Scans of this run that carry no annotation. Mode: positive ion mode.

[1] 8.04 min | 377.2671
83.084 749
95.086 833
97.988 690
105.074 559
109.089 725
121.098 725
145.047 583
145.101 678
169.108 701
173.141 690
178.149 642
183.089 619
184.080 606
191.082 714
195.094 999
196.088 619
237.157 559
267.043 523
316.205 595
357.027 547
359.333 547
377.263 701

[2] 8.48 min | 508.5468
114.095 72
116.080 75
124.111 160
184.077 66
190.162 60
226.040 70
226.166 70
245.087 88
256.262 201
257.268 73
263.036 60
270.316 57
301.198 63
307.203 78
343.271 82
373.199 70
384.259 59
392.324 60
405.289 73
412.318 78
475.248 59
508.545 999

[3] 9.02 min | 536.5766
86.099 64
104.112 81
109.099 66
115.093 70
148.085 57
153.027 74
177.166 62
184.074 65
190.061 67
190.094 56
195.102 57
249.162 58
265.248 64
284.295 90
285.298 80
348.069 62
367.376 56
382.414 65
386.144 73
397.369 82
494.526 92
536.577 999

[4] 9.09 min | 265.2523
97.040 392
106.066 313
109.103 411
124.082 294
146.982 864
164.120 337
181.818 294
183.926 331
184.073 999
203.077 349
265.253 325

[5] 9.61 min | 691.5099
71.007 129
109.112 125
113.131 140
138.027 131
140.924 131
142.026 111
149.130 127
184.072 657
185.080 178
218.064 123
286.311 144
292.309 111
338.164 113
339.287 133
385.375 156
494.384 123
548.492 115
646.949 111
654.459 144
688.479 117
689.496 235
691.509 999

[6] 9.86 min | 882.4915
143.820 118
177.166 120
208.002 134
228.020 128
277.122 116
283.027 180
283.996 155
284.027 144
284.997 128
303.983 128
305.979 999
306.975 167
307.977 227
324.022 128
451.385 151
593.247 112
603.532 169
605.546 130
606.558 114
782.534 114
880.473 281
882.487 229

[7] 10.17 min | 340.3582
79.052 93
88.074 145
144.052 82
160.108 54
182.892 71
184.887 70
185.106 73
196.074 82
201.077 100
214.101 104
224.075 106
254.112 88
254.138 70
270.181 51
278.123 66
279.131 74
282.112 55
283.081 89
284.212 55
296.150 80
297.144 78
340.359 999

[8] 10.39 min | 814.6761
46.969 74
120.971 74
125.003 88
184.073 999
185.078 218
207.995 135
219.999 60
237.160 65
252.271 144
263.762 70
264.267 267
468.274 63
604.600 104
605.609 80
616.612 127
617.603 74
618.615 154
634.607 148
635.613 82
647.489 80
751.523 64
781.573 81

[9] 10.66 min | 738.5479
112.092 68
131.075 58
146.989 54
164.010 55
166.007 67
184.073 409
184.098 59
186.072 82
203.187 66
221.132 63
255.247 59
260.162 90
276.272 54
435.202 55
473.157 56
577.508 64
601.521 57
619.570 55
681.507 57
697.466 55
734.559 56
738.547 999

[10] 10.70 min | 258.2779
66.036 129
82.930 133
104.052 150
105.069 141
118.062 129
130.066 206
130.119 141
131.064 131
145.075 230
146.058 823
147.068 573
159.063 129
161.050 122
175.061 999
175.102 123
176.067 156
184.087 264
186.056 332
187.056 237
200.116 199
202.081 125
218.131 123

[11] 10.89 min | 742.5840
164.008 166
184.073 207
247.248 187
259.241 138
262.247 237
263.250 131
276.268 999
277.267 173
278.271 155
286.275 359
300.288 117
382.335 484
532.511 150
544.506 333
545.509 196
562.527 249
563.511 154
565.511 132
598.480 140
603.529 485
739.561 126
740.519 137

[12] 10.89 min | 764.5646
120.965 53
164.009 86
175.126 86
184.073 999
185.076 207
187.132 55
240.000 58
285.282 54
339.192 49
378.266 55
387.296 53
504.369 50
625.514 61
627.532 76
643.529 50
723.496 123
746.771 53
761.546 49
761.596 54
762.520 51
762.602 54
764.565 595

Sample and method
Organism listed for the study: Homo sapiens
Acquired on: maXis
Preparation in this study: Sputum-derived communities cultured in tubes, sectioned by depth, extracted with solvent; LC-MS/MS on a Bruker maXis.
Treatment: tobramycin
Material: sputum culture section
Data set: 3D WinCF Tubes
Accession: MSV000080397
